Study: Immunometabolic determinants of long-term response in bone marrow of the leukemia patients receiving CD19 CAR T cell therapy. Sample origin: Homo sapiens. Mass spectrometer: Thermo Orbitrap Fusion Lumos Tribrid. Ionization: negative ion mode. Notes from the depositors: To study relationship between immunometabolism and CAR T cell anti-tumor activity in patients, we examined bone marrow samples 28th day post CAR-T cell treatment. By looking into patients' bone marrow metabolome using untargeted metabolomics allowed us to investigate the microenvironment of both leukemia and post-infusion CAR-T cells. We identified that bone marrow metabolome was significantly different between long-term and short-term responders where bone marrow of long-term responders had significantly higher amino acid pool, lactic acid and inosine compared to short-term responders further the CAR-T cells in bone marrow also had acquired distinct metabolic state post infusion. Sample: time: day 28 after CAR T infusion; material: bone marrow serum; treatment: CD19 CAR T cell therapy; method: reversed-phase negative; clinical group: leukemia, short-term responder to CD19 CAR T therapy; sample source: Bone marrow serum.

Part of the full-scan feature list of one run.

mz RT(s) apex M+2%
188.8877 17 1.7e5 -
215.8685 18 8.3e5 -
309.8567 18 3.7e5 -
197.9025 18 3.2e5 -
160.8928 18 2.0e5 -
350.8585 19 2.8e5 -
216.8537 20 2.6e5 -
342.8250 20 2.1e5 -
115.9208 22 9.4e5 -
117.9287 23 1.3e6 -
129.9364 23 8.2e5 -
101.9411 23 6.0e5 -
114.9341 23 4.9e5 -
209.9268 23 4.3e5 -
173.9262 23 6.7e5 -
118.9269 23 3.2e5 -
356.8307 24 3.1e5 -
239.9031 24 1.2e6 -
261.8509 24 1.0e6 -
135.9021 24 4.7e5 -
378.7785 24 2.7e5 -
311.8336 24 1.9e5 -
237.9304 26 1.7e5 -
313.8688 27 1.9e5 -
121.0444 28 3.3e5 -
420.8416 30 4.4e5 -
285.9086 30 3.9e5 -
154.9466 31 2.7e5 -
100.9336 33 8.4e5 -
171.9412 35 1.8e5 -
144.9235 36 7.8e5 -
205.8398 36 5.3e5 -
217.8656 36 5.0e5 -
207.8368 36 4.7e5 -
199.9363 36 4.4e5 -
125.8732 36 3.1e5 -
119.9075 36 2.9e5 -
163.8975 36 2.1e5 -
157.8631 36 1.9e5 -
329.8387 36 1.9e5 -
127.8703 36 1.8e5 -
209.8338 36 1.8e5 -
315.8641 36 1.0e6 -
196.9412 36 7.4e5 -
197.9403 36 6.7e5 -
114.9517 36 6.7e5 -
224.8614 36 5.2e5 -
142.9466 36 3.9e5 -
229.8743 36 2.5e5 -
287.8691 36 1.8e5 -
170.9416 37 1.2e6 -
383.8516 37 3.0e5 -
172.9372 38 1.1e6 -
389.8644 41 1.9e5 -
116.9471 41 1.8e5 -
278.8741 43 2.3e5 -
114.9517 45 6.4e5 -
200.9332 46 5.5e5 -
248.9188 46 4.6e5 -
188.9077 46 3.2e5 -
202.9133 46 2.9e5 -
197.8081 47 1.8e5 -
365.8853 49 6.5e5 -
328.8945 49 4.7e5 -
134.8947 49 4.3e5 -
466.8344 49 3.6e5 20
304.9092 49 3.3e5 100
164.9273 49 2.5e5 -
230.9089 50 5.6e5 -
148.9498 50 5.5e5 49
312.9170 51 1.2e6 19
402.9171 51 9.2e5 26
386.9394 51 7.9e5 -
389.8866 51 7.3e5 23
405.8644 51 4.7e5 12
262.9300 51 4.6e5 56
246.9597 51 4.2e5 27
429.8446 51 3.9e5 17
387.9406 51 3.5e5 -
388.9374 51 3.5e5 -
418.8938 51 2.8e5 55
246.8865 51 2.6e5 -
352.8968 51 2.5e5 -
131.9844 51 2.5e5 -
442.8753 51 2.4e5 -
322.9415 51 2.3e5 29
503.8672 51 2.2e5 -
516.8975 51 2.1e5 42
286.9177 51 2.1e5 -
278.9075 51 2.0e5 -
519.8446 51 1.9e5 40
353.8835 51 1.8e5 -
102.9887 51 1.7e5 -
231.9095 51 1.7e5 -
146.9612 52 4.7e5 -
304.9144 52 2.7e5 -
473.8518 52 2.0e5 -
343.8936 52 5.1e5 -
340.9464 52 4.3e5 -
470.9045 52 3.3e5 -
380.9042 52 3.1e5 -
457.8744 52 2.9e5 33
408.9341 53 9.1e5 -
476.9213 53 6.0e5 -
424.9119 53 5.5e5 -
356.9239 53 4.9e5 -
492.8988 53 4.8e5 -
448.8922 53 2.9e5 -
216.9371 53 1.9e5 -
303.9137 53 1.9e5 -
266.9239 53 1.8e5 -
242.9435 53 1.3e6 -
402.8989 53 1.2e6 -
132.9235 53 1.1e6 -
310.9311 53 1.0e6 -
544.9087 53 6.2e5 -
560.8860 53 5.2e5 -
680.8833 53 4.7e5 -
411.8814 53 4.4e5 -
479.8685 53 2.7e5 -
184.9160 53 2.6e5 -
600.8511 53 2.3e5 -
326.9032 53 2.2e5 -
371.9009 54 1.1e6 -
439.8888 54 1.1e6 -
507.8758 54 1.0e6 -
538.8743 54 9.2e5 -
470.8867 54 8.5e5 -
643.8514 54 6.6e5 -
711.8380 54 6.5e5 -
394.8908 54 6.2e5 -
575.8635 54 6.0e5 -
478.8479 54 5.1e5 -
342.8728 54 4.8e5 -
410.8607 54 4.4e5 -
396.8915 54 3.6e5 -
501.8626 54 3.6e5 -
433.8751 54 3.1e5 -
462.8791 54 2.2e5 -
760.8371 54 2.2e5 -
648.8530 54 2.1e5 -
786.8432 54 1.3e6 -
838.8530 54 1.1e6 16
906.8408 54 6.9e5 -
922.8170 54 5.7e5 -
974.8283 54 4.5e5 -
546.8354 54 4.2e5 -
734.8289 54 3.7e5 -
614.8236 54 3.3e5 -
598.8544 54 3.1e5 -
444.8899 54 2.9e5 -
530.8663 54 2.9e5 -
828.8223 54 2.7e5 -
512.8778 54 2.6e5 -
1058.7923 54 2.5e5 -
954.7600 54 2.5e5 -
852.8174 54 2.4e5 -
682.8114 54 2.4e5 -
820.8379 54 2.2e5 -
815.8572 55 1.2e6 -
849.8508 55 1.1e6 -
854.8302 55 1.0e6 -
713.8761 55 8.8e5 -
917.8382 55 8.1e5 -
951.8317 55 7.9e5 -
985.8259 55 6.1e5 -
748.3708 55 5.9e5 -
782.3650 55 5.8e5 -
816.3587 55 4.9e5 -
884.3460 55 4.2e5 -
786.3435 55 3.7e5 -
779.8243 55 3.6e5 -
666.8420 55 3.5e5 -
847.8101 55 3.4e5 -
716.8421 55 3.1e5 -
922.3174 55 3.1e5 -
756.3589 55 3.1e5 -
737.8360 55 2.9e5 -
802.8157 55 2.8e5 -
870.8026 55 2.6e5 -
784.8298 55 2.5e5 -
695.8582 55 2.4e5 -
200.9653 55 2.2e5 -
900.3212 55 2.0e5 -
156.9755 55 2.0e5 -
789.8514 56 1.3e6 -
721.8641 56 1.2e6 -
755.8575 56 1.2e6 -
823.8451 56 1.1e6 -
891.8323 56 9.8e5 -
883.8443 56 8.1e5 -
925.8261 56 7.5e5 -
993.8136 56 6.2e5 -
865.8252 56 5.2e5 -
790.3525 56 4.9e5 -
1061.8006 56 4.8e5 -
858.3397 56 4.6e5 -
888.3238 56 3.8e5 -
990.8054 56 3.7e5 -
722.3656 56 3.6e5 -
1035.7941 56 3.5e5 -
1095.7938 56 3.3e5 -
952.3344 56 3.2e5 -
729.8515 56 3.2e5 -
873.8108 56 2.7e5 -
152.1169 56 2.2e5 -
1054.3135 56 2.0e5 -
1020.3211 56 2.0e5 -
718.3565 56 1.9e5 -
687.8707 56 8.2e5 -
621.0111 56 7.8e5 -
679.8824 56 6.5e5 -
959.8198 56 6.2e5 -
1053.8118 56 5.4e5 -
1027.8069 56 4.9e5 -
763.8439 56 4.2e5 -
967.8065 56 4.1e5 -
850.3521 56 4.1e5 -
918.3399 56 3.9e5 -
824.3466 56 3.8e5 -
892.3343 56 3.7e5 -
847.8497 56 3.1e5 -
645.8891 56 3.0e5 -
805.8237 56 2.9e5 -
1129.7885 56 2.6e5 -
904.8316 56 2.5e5 -
1069.7882 56 2.2e5 -
897.8145 56 1.9e5 -
857.8385 57 1.1e6 -
653.8774 57 6.0e5 -
797.8378 57 5.4e5 -
831.8323 57 5.3e5 -
933.8130 57 3.2e5 -
854.3309 57 2.9e5 -
903.8875 57 2.4e5 -
1201.2866 57 5.4e5 -
892.9608 57 5.1e5 -
742.9701 57 4.7e5 -
899.8193 57 4.5e5 -
756.8578 57 3.4e5 -
677.8798 57 2.8e5 -
539.0078 57 2.1e5 -
1017.8146 57 1.9e5 -
564.9371 57 1.9e5 -
1242.7656 58 1.1e6 -
809.3363 58 7.9e5 -
688.9985 58 7.8e5 -
808.9173 58 7.3e5 -
246.9449 58 5.7e5 -
1404.7468 58 4.8e5 -
1053.1329 58 4.5e5 -
674.9828 58 4.3e5 -
779.8614 58 4.1e5 -
813.8539 58 3.9e5 -
103.2046 58 3.7e5 -
878.9453 58 3.5e5 -
790.8476 58 3.5e5 -
485.0357 58 3.4e5 -
450.9079 58 3.4e5 -
869.8944 58 3.1e5 -
157.0119 58 2.4e5 -
1073.2985 58 1.1e6 -
1133.2990 58 1.1e6 -
1302.7643 58 9.0e5 -
1065.1447 58 8.1e5 -
756.9857 58 8.1e5 -
1167.2929 58 8.0e5 -
314.9327 58 7.8e5 -
824.9735 58 6.8e5 -
1093.1325 58 6.6e5 -
775.3428 58 6.4e5 -
842.9101 58 6.2e5 -
1155.4600 58 5.8e5 -
1178.1225 58 5.5e5 -
1235.2810 58 5.2e5 -
1093.4657 58 5.2e5 -
1002.4825 58 5.1e5 -
1209.2725 58 5.0e5 -
997.1575 58 4.9e5 -
722.8600 58 4.4e5 -
1155.7942 58 4.3e5 -
1370.7507 58 4.3e5 -
1344.7470 58 4.0e5 -
1184.1158 58 4.0e5 -
974.4958 58 3.6e5 -
1002.8132 58 3.5e5 -
1277.2615 58 3.4e5 -
631.3813 58 3.3e5 -
960.9476 58 3.3e5 -
978.8860 58 3.2e5 -
606.9955 58 3.1e5 -
1020.1533 58 3.1e5 -
952.8798 58 2.8e5 -
767.9151 58 2.6e5 -
110.7589 58 2.5e5 -
1046.7906 59 1.3e6 -
1019.4853 59 1.3e6 -
1042.1479 59 1.2e6 -
1092.7969 59 1.2e6 -
1047.4727 59 1.2e6 -
623.3938 59 1.1e6 -
1216.7583 59 1.0e6 -
1115.4595 59 1.0e6 -
1336.7594 59 1.0e6 -
1107.2922 59 1.0e6 -
1024.8102 59 9.8e5 -
1114.7777 59 9.8e5 -
1141.2858 59 9.8e5 -
1110.1342 59 8.9e5 -
1276.7585 59 8.8e5 -
974.1601 59 8.0e5 -
1120.7848 59 7.6e5 -
1310.7533 59 7.1e5 -
1160.7851 59 7.1e5 -
1138.1222 59 7.1e5 -
877.3235 59 7.0e5 -
1175.2801 59 6.7e5 -
1087.8069 59 6.7e5 -
979.4846 59 6.4e5 -
1138.4575 59 6.4e5 -
945.3109 59 6.1e5 -
1075.4598 59 6.1e5 -
1052.7980 59 5.8e5 -
1284.7463 59 5.5e5 -
707.3552 59 5.5e5 -
1098.1215 59 5.5e5 -
1013.2987 59 5.4e5 -
1047.2914 59 5.3e5 -
654.8703 59 5.1e5 -
1070.8022 59 5.0e5 -
553.0231 59 4.8e5 -
1110.8031 59 4.7e5 -
1007.4731 59 4.7e5 -
1161.4520 59 4.3e5 -
1115.2790 59 4.0e5 -
1098.4570 59 3.9e5 -
1042.8160 59 3.8e5 -
1269.2749 59 3.7e5 -
1223.4475 59 3.7e5 -
1121.1197 59 3.6e5 -
494.9113 59 2.8e5 -
638.8659 59 2.6e5 -
1039.3053 60 1.1e6 -
665.3748 60 1.1e6 -
552.8585 60 9.9e5 -
843.3300 60 9.0e5 -
911.3174 60 8.8e5 -
1182.7633 60 7.3e5 -
1019.8197 60 6.8e5 -
741.3490 60 4.9e5 -
1081.2845 60 4.1e5 -
960.7839 60 1.0e6 -
264.9343 60 9.8e5 -
484.8708 60 6.4e5 -
726.6493 62 1.1e6 -
580.5597 62 1.2e6 -
462.6457 62 1.0e6 -
400.6927 62 9.5e5 -
380.8906 62 9.3e5 -
402.6898 62 9.2e5 -
342.7338 62 8.9e5 -
274.7922 62 8.7e5 -
214.8367 62 8.5e5 -
344.7309 62 8.3e5 -
674.5121 62 8.2e5 -
390.7095 62 8.1e5 -
624.5414 62 7.3e5 -
132.0303 62 7.2e5 -
522.6012 62 7.1e5 -
116.9286 62 7.0e5 -
288.7694 62 6.5e5 -
456.6542 62 5.6e5 -
239.0167 62 4.6e5 -
296.0382 62 4.4e5 -
128.0354 63 7.8e5 -
110.8992 63 4.2e5 -
176.0098 63 3.3e5 -
118.0511 63 2.6e5 -
225.9866 64 9.6e5 -
131.0827 64 9.4e5 -
125.8733 64 9.1e5 -
204.0046 64 8.2e5 -
146.0824 64 6.8e5 -
108.9020 64 5.5e5 -
196.0749 64 4.6e5 -
564.7824 64 3.2e5 -
227.9838 64 3.1e5 -
168.0280 64 2.7e5 -
566.7795 64 2.5e5 -
371.9480 64 2.4e5 -
183.8355 64 2.2e5 -
305.9185 64 1.3e6 -
339.8981 64 1.2e6 -
341.8950 64 1.1e6 -
174.0886 64 8.5e5 -
465.9488 64 7.4e5 -
330.9506 64 6.1e5 -
332.9476 64 5.9e5 -
272.9916 64 4.5e5 -
217.0172 64 3.8e5 -
